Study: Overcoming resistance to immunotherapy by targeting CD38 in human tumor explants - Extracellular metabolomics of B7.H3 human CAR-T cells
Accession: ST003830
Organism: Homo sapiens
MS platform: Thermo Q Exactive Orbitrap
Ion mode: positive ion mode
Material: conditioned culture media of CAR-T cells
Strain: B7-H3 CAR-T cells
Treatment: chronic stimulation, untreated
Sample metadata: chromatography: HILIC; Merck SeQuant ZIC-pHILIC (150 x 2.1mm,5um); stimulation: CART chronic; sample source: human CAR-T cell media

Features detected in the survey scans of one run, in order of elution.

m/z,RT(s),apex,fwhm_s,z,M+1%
74.024,569,1.7e6,10,-,-
287.084,569,1.0e6,9,-,-
261.145,569,9.6e5,11,-,-
445.093,569,8.1e5,11,-,-
119.090,569,5.4e5,82,-,-
174.087,569,4.8e5,29,-,-
456.106,569,3.8e5,9,-,-
331.062,569,3.6e5,8,-,-
135.065,570,1.3e6,10,-,-
197.104,570,7.4e5,18,-,-
153.066,570,6.9e5,47,-,-
138.055,570,5.3e5,26,-,-
298.040,570,5.3e5,9,-,-
72.081,570,5.0e5,16,-,-
171.017,571,5.5e5,8,-,-
204.134,571,4.0e5,10,-,-
455.114,572,8.4e5,13,-,-
876.883,572,7.6e5,15,2,81
215.103,572,5.5e5,34,-,-
323.084,572,5.3e5,13,-,-
309.066,572,4.5e5,8,-,-
290.123,572,4.0e5,13,-,-
233.125,572,4.0e5,10,-,-
263.088,573,3.2e6,12,1,9
274.104,573,1.5e6,20,-,-
167.082,573,1.1e6,69,-,-
219.134,573,1.0e6,13,-,-
199.072,573,9.6e5,12,-,-
205.118,573,5.8e5,26,-,-
288.119,573,5.2e5,13,-,-
912.733,573,5.0e5,14,-,-
264.119,573,4.5e5,10,-,-
295.096,573,3.6e5,6,-,-
161.129,574,3.2e6,13,-,-
186.088,574,5.3e5,38,-,-
245.077,574,4.7e5,15,-,-
285.069,574,4.2e5,12,-,-
210.088,575,1.8e6,14,-,-
217.082,575,8.0e5,24,-,-
365.700,575,4.8e5,12,-,-
307.104,575,4.0e5,10,-,-
209.104,575,3.7e5,15,-,-
152.034,575,3.6e5,10,-,-
191.066,577,2.0e6,16,-,-
87.044,577,1.6e6,12,-,-
249.096,577,1.3e6,10,-,-
149.024,577,8.9e5,147,-,-
228.111,577,8.2e5,12,-,-
181.109,577,6.8e5,14,-,-
213.087,577,6.7e5,21,-,-
189.087,577,6.1e5,21,-,-
150.055,577,3.7e5,25,-,-
126.055,578,2.9e6,31,-,-
123.041,578,2.9e6,79,-,-
267.098,578,2.9e6,10,-,-
120.045,578,1.5e6,12,-,-
164.067,578,1.3e6,76,-,-
144.077,578,1.1e6,15,-,-
868.369,578,8.5e5,17,2,87
148.097,578,8.1e5,14,-,-
206.114,578,7.6e5,17,-,-
229.082,578,6.9e5,9,-,-
299.135,578,6.7e5,20,-,-
330.123,578,5.2e5,13,-,-
342.103,578,4.3e5,9,-,-
218.114,578,4.1e5,14,-,-
154.098,579,2.9e6,26,1,10
365.198,579,1.3e6,12,-,-
320.145,579,5.3e5,22,-,-
204.111,579,5.2e5,9,-,-
188.056,579,5.0e5,12,-,-
212.104,579,4.7e5,5,-,-
326.108,579,4.7e5,9,-,-
951.043,579,4.6e5,12,-,-
162.069,579,4.5e5,10,-,-
246.109,579,4.1e5,30,-,-
950.820,579,3.8e5,33,-,-
156.083,579,3.7e5,17,-,-
124.087,580,2.3e6,78,-,-
364.122,580,2.0e6,5,-,-
342.140,580,1.8e6,5,-,-
219.098,580,8.4e5,13,-,-
89.071,580,7.9e5,79,-,-
158.154,580,7.4e5,130,-,-
97.029,580,6.6e5,12,-,-
126.074,580,5.2e5,22,-,-
123.055,580,5.1e5,64,-,-
213.048,580,5.0e5,14,-,-
171.149,580,4.4e5,136,-,-
392.288,580,4.2e5,486,-,-
339.104,580,3.7e5,13,-,-
302.098,581,1.7e6,15,-,-
391.174,581,8.7e5,10,-,-
268.093,581,8.3e5,12,-,-
127.039,581,7.6e5,16,-,-
145.050,581,6.1e5,18,-,-
178.071,581,5.9e5,18,-,-
139.050,581,5.5e5,14,-,-
137.071,581,5.3e5,29,-,-
115.039,581,4.9e5,13,-,-
